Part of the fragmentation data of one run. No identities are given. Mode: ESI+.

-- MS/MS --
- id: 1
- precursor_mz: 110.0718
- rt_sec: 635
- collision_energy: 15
        mz  Abund [%]
=====================
   110.073        100

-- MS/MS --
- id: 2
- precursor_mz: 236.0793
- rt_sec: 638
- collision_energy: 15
        mz  Abund [%]
=====================
   217.039         41
   208.129         29
   206.784         38
   196.084         73
   192.063         57
   192.039        100
   185.038         32
   183.175         50
   181.111         48
   178.065         27
   174.066         89
   167.084         70
   164.134         57
   155.079         61
   154.052         71
   151.104         43
   146.085         46
   146.059         43
   139.054         36
   133.065         59
   129.845         38
   124.041         66
   122.075         39
   119.053         27
   118.066         54
   111.054         29
   109.066         34
   108.045         46
   106.068         52
   103.038         36

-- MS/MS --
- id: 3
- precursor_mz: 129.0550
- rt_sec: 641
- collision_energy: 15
        mz  Abund [%]
=====================
   111.634        100

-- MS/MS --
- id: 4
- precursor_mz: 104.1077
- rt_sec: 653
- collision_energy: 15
        mz  Abund [%]
=====================
   104.108        100

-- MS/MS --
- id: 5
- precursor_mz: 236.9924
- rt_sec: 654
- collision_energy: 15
        mz  Abund [%]
=====================
   221.103          6
   212.103          7
   211.072          8
   207.118          7
   206.083          6
   198.104          8
   195.091          6
   195.000          7
   194.181          6
   189.099          5
   177.069         13
   166.060          7
   161.025          5
   158.061          9
   154.065         14
   154.016         12
   153.071         17
   151.122         11
   149.067          8
   149.034         11
   147.059          5
   138.074         11
   138.054          9
   133.077          6
   126.084         16
   125.004         17
   124.999        100
   123.056          8
   122.087          6
   121.041          8
   118.067          7
   112.078         11
   111.068          7
   109.100          8
   106.992          9

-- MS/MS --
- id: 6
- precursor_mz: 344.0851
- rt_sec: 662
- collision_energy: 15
        mz  Abund [%]
=====================
   300.149          2
   266.330          2
   258.049          2
   246.181          4
   244.079          1
   241.237          2
   240.232          5
   240.227          2
   240.119          1
   227.101          1
   226.218          1
   226.103          2
   217.090          2
   216.085          1
   214.095          2
   201.130          1
   201.124          2
   198.076          1
   186.101          2
   184.075          3
   183.148          2
   176.049          1
   162.078          1
   148.066          1
   143.117          1
   140.067          1
   136.062        100
   135.094          2
   135.065          2
   124.997          1
   119.037          9
   118.087          1
   117.105          1
   117.102          3
   104.107          2
   100.079          2

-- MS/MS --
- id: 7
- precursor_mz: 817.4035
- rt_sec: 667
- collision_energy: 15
        mz  Abund [%]
=====================
   817.409        100
   814.789         20
   792.741         25
   792.414         26
   769.891         21
   765.560         19
   765.001         20
   764.349         27
   763.366         25
   750.365         21
   744.035         24
   732.583         21
   723.865         28
   718.872         21
   712.687         22
   672.803         20
   654.333         19
   629.799         29
   624.814         29
   492.779         22
   439.210         23
   438.250         49
   380.229         23
   311.128         20
   252.138         20
   234.074         22
   232.125         21
   231.125         32
   221.088         25
   217.109         22
   209.089         25
   165.069         24
   159.861         24
   120.083         25
   110.072         22

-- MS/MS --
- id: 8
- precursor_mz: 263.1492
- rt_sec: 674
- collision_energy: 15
        mz  Abund [%]
=====================
   263.151         10
   218.142          1
   217.144         20
   216.142        100
   215.140         15
   215.134          3
   156.122          3
   155.116          1
   139.058          3
   138.057          1
   101.080          4
   100.076          5

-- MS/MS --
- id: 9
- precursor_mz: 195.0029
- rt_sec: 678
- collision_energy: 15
        mz  Abund [%]
=====================
   183.087        100
   182.088         42
   175.189         64
   165.065         44
   164.057         34
   163.063         58
   160.940         72
   147.182         72
   145.074         38
   143.086         56
   141.055         50
   136.063         44
   135.064         32
   124.111         62
   123.093         48
   123.002         76
   110.061         42

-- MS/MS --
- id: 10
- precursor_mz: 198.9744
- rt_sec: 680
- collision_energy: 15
        mz  Abund [%]
=====================
   198.976         82
   173.068         47
   164.072         35
   155.078         67
   140.944         33
   128.062         35
   124.941         37
   124.063        100
   120.084         35
   110.008         69

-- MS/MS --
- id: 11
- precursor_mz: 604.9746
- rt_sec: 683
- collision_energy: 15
        mz  Abund [%]
=====================
   598.262          9
   588.950         16
   587.756          7
   515.959          7
   482.728          9
   475.145          6
   462.682          7
   461.895          6
   459.159         11
   420.878          8
   412.975         15
   400.089          6
   396.859          9
   374.029         10
   362.895         64
   360.875          7
   350.836         13
   348.165          9
   340.917         17
   322.906         27
   318.937         12
   318.928         12
   288.868         16
   288.860         58
   280.110          7
   238.966         12
   220.957         28
   208.940          8
   206.943         10
   202.887         11
   198.974         33
   186.915         23
   186.911         74
   164.930        100
   144.928         17
   128.954         96

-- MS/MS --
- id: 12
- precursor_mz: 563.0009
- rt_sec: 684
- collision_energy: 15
        mz  Abund [%]
=====================
   558.526          2
   554.211          2
   506.786          2
   485.016          2
   445.024          3
   402.966          2
   401.067         11
   400.850          2
   398.836          2
   391.000          2
   390.987          2
   384.016          2
   369.008          8
   362.036          6
   356.911          3
   340.889          2
   340.877          5
   340.058          2
   318.935          2
   316.919         32
   292.877          4
   267.050          2
   256.981          3
   248.986          2
   242.984          3
   238.966          7
   234.920         33
   234.914         12
   198.973          7
   196.957          2
   186.913         11
   164.930         12
   156.039          2
   142.947          2
   128.954        100
   104.994          2

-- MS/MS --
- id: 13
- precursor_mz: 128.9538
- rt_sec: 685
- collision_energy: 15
        mz  Abund [%]
=====================
   128.955         57
   122.982         61
   119.073        100
   116.882         58
   113.140         42
   109.913         57
   109.101         40
   109.091         36

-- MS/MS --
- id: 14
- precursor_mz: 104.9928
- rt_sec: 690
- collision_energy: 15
        mz  Abund [%]
=====================
   102.789         90
   101.831        100
   100.275         70

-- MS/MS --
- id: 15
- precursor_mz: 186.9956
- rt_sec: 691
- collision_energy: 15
        mz  Abund [%]
=====================
   156.989         85
   151.056         81
   132.080         52
   125.070        100

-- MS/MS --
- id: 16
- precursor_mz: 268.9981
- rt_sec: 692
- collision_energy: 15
        mz  Abund [%]
=====================
   252.951          1
   202.210          1
   191.086          1
   186.912        100
   173.029          1
   171.004          2
   162.085          1
   128.954          3
   109.041          2
   105.993          4
   104.994         36

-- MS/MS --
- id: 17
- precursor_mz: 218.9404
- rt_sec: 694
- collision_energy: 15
        mz  Abund [%]
=====================
   213.256         28
   210.983         40
   205.245         18
   203.255         32
   191.771         15
   182.192         34
   176.900         36
   170.031         16
   164.932         30
   164.926        100
   159.115         35
   157.118         18
   156.984         18
   152.879         26
   149.014         79
   147.009         46
   135.840         25
   134.985         39
   131.044         30
   131.035         17
   128.063         29
   127.904         40
   125.156         25
   124.937         46
   117.898         19
   116.851         32
   112.982         20
   112.044         15
   111.068         20
   110.946         49
   109.021         43
   105.894         20
   104.991         27
   102.025         18
   100.116         19
   100.110         38

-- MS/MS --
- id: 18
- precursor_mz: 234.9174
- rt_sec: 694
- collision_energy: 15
        mz  Abund [%]
=====================
   220.955          4
   189.107          2
   177.093          4
   164.933          6
   164.925          2
   149.106          3
   148.041          8
   137.020          4
   136.076          3
   129.958          4
   128.955        100
   124.938          2
   107.069          5
   104.991          2

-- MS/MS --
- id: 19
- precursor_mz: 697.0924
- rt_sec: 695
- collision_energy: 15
        mz  Abund [%]
=====================
   697.093         67
   658.778          9
   658.763          5
   638.048          2
   471.975          3
   455.015          2
   454.009         26
   435.996          7
   392.010          2
   391.007         15
   390.003        100
   384.013          1
   374.038          2
   372.022          2
   372.017          1
   371.994          5
   368.021         22
   354.066          2
   353.062          4
   352.061         61
   350.013          6
   334.051          3
   292.875          1
   278.960          9
   257.962          5
   256.981          9
   164.930         58
   160.982          2
   157.018          3
   156.015         40
   144.928          2
   142.948          9
   132.987          1
   128.954         30
   124.937          3
   120.003          3

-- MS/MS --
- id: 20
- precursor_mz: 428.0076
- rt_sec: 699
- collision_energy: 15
        mz  Abund [%]
=====================
   428.007         13
   409.996          3
   364.043         10
   363.034          6
   362.031         66
   362.023         20
   344.020          5
   341.056         12
   340.049         27
   305.010          5
   279.033          3
   274.080          4
   274.074          3
   265.014          3
   245.051         15
   239.037         35
   237.991          3
   233.053          4
   218.061          7
   217.056        100
   214.004          3
   213.022         12
   213.017          4
   211.007         13
   202.047          3
   195.996         32
   186.913         14
   174.015          4
   153.985          7
   141.985         13
   136.061          5
   132.003         10
   128.954          4
   120.003          3
   117.987          6
   112.959          4

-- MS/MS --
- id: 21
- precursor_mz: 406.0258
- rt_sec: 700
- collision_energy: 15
        mz  Abund [%]
=====================
   387.018          4
   341.055         17
   340.048         91
   330.995         13
   322.040         13
   305.084         35
   283.027          7
   276.987          5
   276.979          5
   274.076         12
   267.032         12
   253.018          6
   245.064          4
   245.050         28
   243.038          4
   239.038         18
   237.024          4
   233.048         11
   225.020          4
   221.027          6
   218.056          5
   217.056        100
   214.004          5
   213.022         13
   211.009          8
   199.046         13
   195.996         27
   191.038          6
   189.025         13
   186.910          5
   174.015         12
   173.031         15
   141.985         10
   132.004          8
   117.988          4
   112.960          4

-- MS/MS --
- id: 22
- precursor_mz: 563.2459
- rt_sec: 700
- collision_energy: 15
        mz  Abund [%]
=====================
   563.248         21
   541.738         15
   541.228         16
   519.733          6
   519.223         20
   481.921          3
   461.708          6
   450.017         40
   362.137          4
   358.882          4
   352.033          3
   340.880          7
   320.971          5
   316.926          8
   316.919         15
   314.963         16
   296.954         33
   288.862          4
   251.100          4
   251.091          7
   250.093         77
   235.000          9
   234.918         28
   232.085          3
   226.906          3
   217.994          3
   216.987         60
   200.933        100
   198.977         11
   186.912         20
   186.907          6
   164.932          3
   159.020          3
   158.042          3
   136.062         19
   128.954         71

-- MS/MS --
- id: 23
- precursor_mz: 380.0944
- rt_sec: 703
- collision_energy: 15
        mz  Abund [%]
=====================
   380.095         35
   342.109          5
   340.882         23
   321.154          2
   320.965          4
   318.069          7
   302.271          3
   301.036          4
   300.056          4
   298.986         11
   293.022          4
   292.873          2
   287.235          2
   280.975         21
   262.968         18
   260.056          4
   243.034          3
   236.031          5
   234.916          5
   228.923          5
   226.905          3
   218.937          3
   217.055          5
   206.941          7
   198.043          3
   196.961         22
   196.956         17
   189.028          5
   186.913         32
   180.907          3
   164.930         73
   148.934          8
   146.019          3
   135.142          3
   128.954        100
   116.992          3

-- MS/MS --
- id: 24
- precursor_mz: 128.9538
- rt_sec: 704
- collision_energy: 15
        mz  Abund [%]
=====================
   128.955        100

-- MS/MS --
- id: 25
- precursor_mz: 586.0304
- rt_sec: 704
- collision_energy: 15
        mz  Abund [%]
=====================
   543.192          9
   542.183         58
   472.000         36
   463.222         14
   462.218         91
   445.211         11
   444.212         45
   444.203         42
   392.031         16
   388.142          9
   374.021         15
   340.880         22
   336.948         19
   336.939         11
   332.160         13
   318.936         52
   260.112         14
   259.111         69
   256.980         11
   250.091         10
   238.968         14
   222.914        100
   220.961         12
   220.954          9
   218.078         16
   204.906         15
   204.900         15
   186.911         13
   186.105         11
   185.101         24
   184.096         18
   157.044         13
   142.949         20
   128.954         19
   127.033         23
   124.937         37

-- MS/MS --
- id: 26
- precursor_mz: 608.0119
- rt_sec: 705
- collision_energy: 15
        mz  Abund [%]
=====================
   608.017         36
   549.087         16
   522.085         10
   521.085         47
   505.092         29
   493.984         43
   493.973          9
   488.287         18
   488.275         11
   475.969         23
   446.851         17
   446.839         18
   441.123         17
   424.116         12
   423.114         19
   407.116         19
   400.984         17
   379.075         18
   379.066         65
   375.023         13
   374.024        100
   367.054         12
   356.067         16
   355.068         27
   311.062         14
   281.090         42
   267.004         12
   259.112         17
   256.979         10
   238.972         10
   221.083         16
   186.910         12
   164.932         23
   147.065         13
   128.954         29
   124.938         13

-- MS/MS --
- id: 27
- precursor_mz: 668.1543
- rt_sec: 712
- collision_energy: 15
        mz  Abund [%]
=====================
   668.152         13
   588.189          5
   541.110         13
   540.127          5
   540.114         18
   539.112        100
   521.100          7
   459.147         14
   441.135          7
   395.059         32
   363.088         18
   345.077          5
   315.094          6
   300.110          7
   299.083          4
   297.089         10
   297.081         13
   288.066         15
   288.060          6
   275.051          4
   265.114          4
   263.100          3
   263.093          4
   235.097          3
   231.044          7
   224.015          5
   185.037          4
   162.023          3
   156.059          5
   154.043          4
   149.084          4
   126.037          5
   123.078         12
   122.072         41
   114.038          4
   110.073          4

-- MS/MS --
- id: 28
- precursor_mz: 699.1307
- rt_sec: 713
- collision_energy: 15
        mz  Abund [%]
=====================
   699.123         18
   674.594         12
   669.960         19
   655.321         11
   644.296         16
   633.612         10
   610.298         11
   593.263         11
   572.096         13
   571.080         22
   568.959         12
   548.707         10
   524.063         12
   520.238         11
   454.711         11
   428.033         78
   414.182         14
   371.158         10
   361.072         22
   350.011         14
   348.069         21
   301.106         34
   295.097         14
   288.861         15
   250.096         13
   189.023         11
   186.108         15
   183.112         12
   178.059         12
   164.930         13
   161.070         30
   141.105         11
   136.065         41
   136.062        100
   124.085         18
   123.079         55

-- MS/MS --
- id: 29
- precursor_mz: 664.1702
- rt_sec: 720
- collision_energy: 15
        mz  Abund [%]
=====================
   664.170         24
   589.138          3
   568.192          5
   567.196         13
   566.194         52
   548.183          7
   536.130          2
   535.128         12
   503.161          3
   491.161          3
   439.149          8
   438.154         18
   437.152        100
   419.141          3
   335.084          4
   325.099          3
   295.095          3
   294.101          4
   293.099         31
   288.065          5
   261.126          8
   259.111          6
   231.044         11
   213.124          2
   185.038          3
   184.097          7
   181.061          2
   177.033         10
   175.054          2
   159.059          2
   155.046          2
   142.087          6
   131.046          6
   130.050          3
   130.033          2
   114.038          3

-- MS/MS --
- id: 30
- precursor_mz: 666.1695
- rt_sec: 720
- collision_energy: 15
        mz  Abund [%]
=====================
   666.169         30
   569.194         14
   568.192         63
   567.196         46
   550.183          6
   549.185          6
   539.113          5
   537.125         14
   536.131          9
   440.153         14
   440.145          6
   439.149        100
   438.154         80
   437.151         31
   421.139          5
   337.081          5
   295.095         27
   294.102         18
   293.098         22
   289.068          4
   288.065          7
   262.128          5
   261.128          7
   260.115          5
   259.111          7
   233.040          6
   232.045          5
   231.044         13
   185.101          6
   185.038          5
   184.097         13
   179.029          5
   177.033         14
   142.086         11
   131.046         12
   130.050          6

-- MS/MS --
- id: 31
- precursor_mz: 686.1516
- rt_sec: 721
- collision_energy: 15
        mz  Abund [%]
=====================
   686.152        100
   668.139         11
   606.187          4
   590.184          3
   590.168          5
   589.177          9
   588.175         50
   559.105          5
   558.111         12
   557.110         56
   543.153          4
   532.111          4
   486.106          4
   477.149          4
   477.134          6
   476.122          8
   461.131          5
   460.141          6
   460.131          6
   459.134         62
   429.121         11
   414.059          5
   413.057         28
   403.071         16
   402.111          4
   348.084          3
   347.083         15
   333.090         11
   316.082          5
   315.080         41
   285.074          4
   285.066          4
   278.074          8
   259.017          6
   249.121          4
   203.028          3

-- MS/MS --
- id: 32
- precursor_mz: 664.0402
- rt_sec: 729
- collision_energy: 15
        mz  Abund [%]
=====================
   664.038          4
   566.200          6
   566.189          7
   535.125          4
   451.020          9
   450.018         68
   438.153          5
   437.151         14
   432.007          7
   428.037          3
   352.045          4
   335.034          4
   334.030         25
   331.061          3
   330.060         19
   316.973          3
   315.966          7
   314.964        100
   312.049         17
   296.954         13
   293.100          9
   266.942         14
   237.015          4
   234.998          3
   232.082          3
   231.046          3
   216.987          6
   214.072          4
   200.932         17
   198.977          8
   182.923          4
   158.043          3
   136.063         17
   120.966          5
   119.011          7
   107.011          6

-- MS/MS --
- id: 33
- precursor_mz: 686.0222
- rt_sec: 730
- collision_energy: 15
        mz  Abund [%]
=====================
   686.032         18
   686.015         12
   588.179         22
   557.108         16
   472.993         10
   471.999         72
   459.132         25
   453.989          8
   434.984          8
   413.059         13
   374.017          8
   355.078          7
   347.080          7
   343.016         10
   342.016         12
   341.014         12
   338.960          8
   336.946        100
   333.092          7
   318.936         35
   315.079         18
   288.924          7
   285.072         10
   266.999          8
   258.994         21
   238.971         17
   238.965         10
   234.911          7
   222.914         63
   222.084          8
   221.085         11
   207.031         14
   204.904         59
   142.950         21
   142.946         13
   124.937         23

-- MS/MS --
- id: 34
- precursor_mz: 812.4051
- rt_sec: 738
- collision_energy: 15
        mz  Abund [%]
=====================
   812.403        100
   809.198         21
   809.182          9
   808.991         19
   808.811         13
   808.200          8
   794.786          9
   794.058          8
   790.980          9
   778.374         10
   776.391          9
   773.892         13
   769.570         10
   767.743          8
   747.295         11
   709.575          8
   705.665          8
   702.332          8
   676.190         11
   551.964         25
   428.034          8
   374.706          8
   302.884         11
   302.878         24
   240.101          9
   222.916         18
   205.099         13
   204.906          9
   167.081          8
   136.075         17
   129.103         17
   129.066         10
   120.081         21
   110.072         16
   101.073         14

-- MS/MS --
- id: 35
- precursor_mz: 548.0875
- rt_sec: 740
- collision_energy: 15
        mz  Abund [%]
=====================
   539.103          6
   459.130         17
   437.152         14
   432.007          8
   428.033          6
   398.894          5
   395.048          4
   357.067          5
   347.082          6
   334.030         26
   330.057         17
   315.084         13
   315.076          5
   312.055         11
   312.046         13
   302.880         33
   296.960          5
   293.101          5
   293.096         10
   284.869          6
   250.095          9
   231.045          7
   222.914         26
   216.990          6
   214.075          5
   204.910          5
   204.904         17
   200.933         11
   184.096          4
   177.036          8
   142.091          4
   137.065         11
   136.063        100
   130.050          6
   124.940          5
   114.038          5

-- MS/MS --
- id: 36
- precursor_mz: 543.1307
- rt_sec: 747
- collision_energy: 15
        mz  Abund [%]
=====================
   543.133        100
   535.644          3
   525.125          3
   505.811          2
   474.239          2
   468.223          3
   464.704          3
   440.223          6
   438.231          3
   432.748          3
   425.198          2
   345.129          3
   344.136          3
   344.119          6
   323.226          3
   297.095          4
   287.332          2
   269.098          3
   254.085          5
   233.036          3
   225.113          2
   223.121          3
   213.126          3
   209.104          2
   207.144          2
   199.111          3
   185.096          5
   177.099          2
   175.085          3
   153.098          3
   142.950          2
   138.070          2
   136.062          5
   124.022          3
   114.055          6
   102.053          3

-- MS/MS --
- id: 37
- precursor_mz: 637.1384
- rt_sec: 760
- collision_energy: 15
        mz  Abund [%]
=====================
   637.137        100
   619.135         10
   617.828         10
   509.099         10
   508.093         51
   508.084         15
   507.104         43
   506.094         16
   379.057         26
   379.045         10
   378.063         19
   378.056         20
   377.054         37
   364.047         32
   364.037         39
   363.048         31
   362.051         21
   362.040         13
   322.028         10
   319.028         11
   317.024         16
   296.086         18
   279.060          8
   278.078         12
   278.073         19
   252.067          9
   251.065         16
   234.999         20
   234.006         13
   233.002         13
   231.046         10
   203.042         10
   195.076         12
   177.064          8
   167.045         10
   136.062         16

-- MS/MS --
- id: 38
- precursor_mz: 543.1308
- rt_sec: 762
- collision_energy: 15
        mz  Abund [%]
=====================
   543.130        100
   288.752          1
   194.017          1
   163.863          1
   145.186          1
   135.833          1
   134.857          1
   127.919          1
   122.138          1
   117.897          1
   103.862          1

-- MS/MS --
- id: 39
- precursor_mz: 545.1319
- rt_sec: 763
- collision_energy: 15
        mz  Abund [%]
=====================
   545.133        100
   521.252          2
   517.801          2
   508.613          2
   506.111          2
   492.212          2
   486.057          2
   485.700          2
   470.213          3
   461.247          2
   444.497          3
   433.078          2
   426.709          2
   412.224          2
   374.270          2
   365.108          3
   355.877          2
   351.864          4
   322.221          2
   313.280          2
   267.046          2
   251.102          2
   250.016          2
   230.154          2
   230.118          2
   208.088          3
   185.098          3
   184.105          2
   164.928          5
   143.012          2
   140.082          2
   136.061          2
   119.013          2
   119.007          2
   113.044          2
   104.994          2

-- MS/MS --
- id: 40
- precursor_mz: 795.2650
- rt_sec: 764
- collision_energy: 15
        mz  Abund [%]
=====================
   795.263        100
   783.220         25
   778.251         31
   777.246         35
   753.193         34
   677.144         21
   662.998         24
   624.159         23
   601.198         35
   590.308         22
   572.116         37
   527.157         34
   527.141         26
   517.182         53
   506.099         54
   472.155         27
   443.075         26
   406.143         31
   388.129         23
   377.054         44
   362.047         23
   296.089         28
   259.091         69
   242.084         30
   241.080         89
   196.060         24
   195.076         57
   168.064         64
   150.056         30
   148.062         31
   136.064         22
   132.045         62
   132.041         21
   130.051         80
   129.067         22
   102.056         42

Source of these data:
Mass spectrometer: Waters SYNAPT G2-S
